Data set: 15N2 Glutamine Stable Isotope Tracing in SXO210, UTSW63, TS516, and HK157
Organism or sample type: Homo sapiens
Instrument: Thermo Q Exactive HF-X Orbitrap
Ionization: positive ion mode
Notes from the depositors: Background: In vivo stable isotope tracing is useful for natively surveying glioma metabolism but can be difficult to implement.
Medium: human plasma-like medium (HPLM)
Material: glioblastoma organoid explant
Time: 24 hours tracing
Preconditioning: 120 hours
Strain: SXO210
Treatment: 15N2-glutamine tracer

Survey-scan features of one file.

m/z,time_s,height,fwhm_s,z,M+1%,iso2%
76.040,490,2.5e5,3,-,-,-
116.034,490,1.2e5,10,-,-,-
76.041,490,1.1e5,5,-,-,-
96.063,490,1.1e5,9,-,-,-
158.081,490,8.0e4,49,-,-,-
290.268,490,7.5e4,13,-,-,-
166.086,490,7.5e4,20,-,-,-
115.094,490,4.7e4,22,-,-,-
300.470,490,4.7e4,54,-,-,-
587.245,490,4.5e4,14,-,-,-
391.283,490,4.1e4,21,-,-,-
149.128,490,3.9e4,6,-,-,-
266.122,490,3.6e4,11,-,-,-
248.169,490,3.4e4,31,-,-,-
146.980,491,5.6e5,16,-,-,-
117.066,491,1.1e5,16,-,-,-
109.076,491,1.0e5,11,-,-,-
130.159,491,9.1e4,22,-,-,-
193.001,491,7.6e4,22,-,-,-
86.071,491,4.1e4,25,-,-,-
92.070,492,1.7e5,13,-,-,-
74.097,492,1.1e5,14,-,-,-
154.016,492,9.9e4,7,-,-,-
172.133,492,8.5e4,24,-,-,-
513.944,492,4.4e4,20,-,-,-
74.061,492,3.6e4,9,-,-,-
212.113,492,3.4e4,13,-,-,-
200.058,494,1.2e5,15,-,-,-
90.096,494,9.5e4,11,-,-,-
398.849,494,7.6e4,30,-,-,-
306.911,494,6.8e4,15,-,-,-
120.003,494,5.8e4,11,-,-,-
188.128,494,5.6e4,14,-,-,-
176.091,495,1.5e5,13,-,-,-
204.994,495,9.0e4,56,-,-,-
216.062,495,5.7e4,8,-,-,-
112.075,495,4.7e4,15,-,-,-
420.317,495,3.9e4,15,-,-,-
313.112,495,3.7e4,10,-,-,-
634.451,495,3.6e4,10,-,-,-
252.048,495,3.4e4,7,-,-,-
187.107,496,1.9e5,26,-,-,-
168.068,496,1.4e5,14,-,-,-
91.088,496,6.7e4,22,-,-,-
249.122,496,4.8e4,30,-,-,-
107.084,496,4.3e4,20,-,-,-
299.061,496,4.2e4,16,-,-,-
224.062,496,3.7e4,17,-,-,-
194.102,497,4.1e5,23,-,-,-
72.081,497,2.9e5,20,-,-,-
79.990,497,2.3e5,160,-,-,-
88.039,497,2.2e5,7,-,-,-
150.013,497,8.6e4,10,-,-,-
139.050,497,7.4e4,15,-,-,-
119.126,497,7.2e4,14,-,-,-
138.066,497,5.5e4,44,-,-,-
182.031,497,5.2e4,31,-,-,-
175.107,497,4.6e4,14,-,-,-
199.001,497,4.3e4,8,-,-,-
81.988,497,3.4e4,9,-,-,-
212.084,497,3.4e4,10,-,-,-
126.066,497,3.2e4,6,-,-,-
170.117,498,5.0e4,55,-,-,-
252.107,498,4.9e4,13,-,-,-
185.092,498,3.8e4,53,-,-,-
189.015,498,3.4e4,15,-,-,-
184.073,499,5.1e5,5,-,-,-
159.112,499,6.4e4,15,-,-,-
145.985,499,5.4e4,66,-,-,-
75.100,499,3.3e4,33,-,-,-
200.164,501,6.1e4,37,-,-,-
118.065,501,6.0e4,5,-,-,-
206.055,501,3.8e4,9,-,-,-
396.841,501,3.7e4,25,-,-,-
113.071,502,6.5e5,9,-,-,-
198.084,502,3.4e5,9,-,-,-
116.070,502,2.2e5,16,-,-,-
214.058,502,1.8e5,9,-,-,-
348.069,502,7.8e4,12,-,-,-
177.099,502,7.4e4,10,-,-,-
112.050,502,6.8e4,12,-,-,-
172.116,502,6.8e4,16,-,-,-
239.148,502,6.1e4,29,-,-,-
115.086,502,5.5e4,23,-,-,-
142.097,502,3.9e4,65,-,-,-
220.066,502,3.5e4,13,-,-,-
231.133,502,3.4e4,9,-,-,-
70.065,503,1.9e5,15,-,-,-
252.143,503,6.9e4,13,-,-,-
157.133,503,5.6e4,36,-,-,-
122.092,503,5.3e4,12,-,-,-
320.872,503,5.1e4,22,-,-,-
297.159,503,4.3e4,14,-,-,-
194.081,503,3.3e4,10,-,-,-
430.090,504,9.1e4,25,-,-,-
175.090,504,6.0e4,15,-,-,-
140.003,504,5.2e4,13,-,-,-
208.990,504,4.0e4,17,-,-,-
92.095,504,3.8e4,21,-,-,-
308.090,505,6.1e5,14,1,10,-
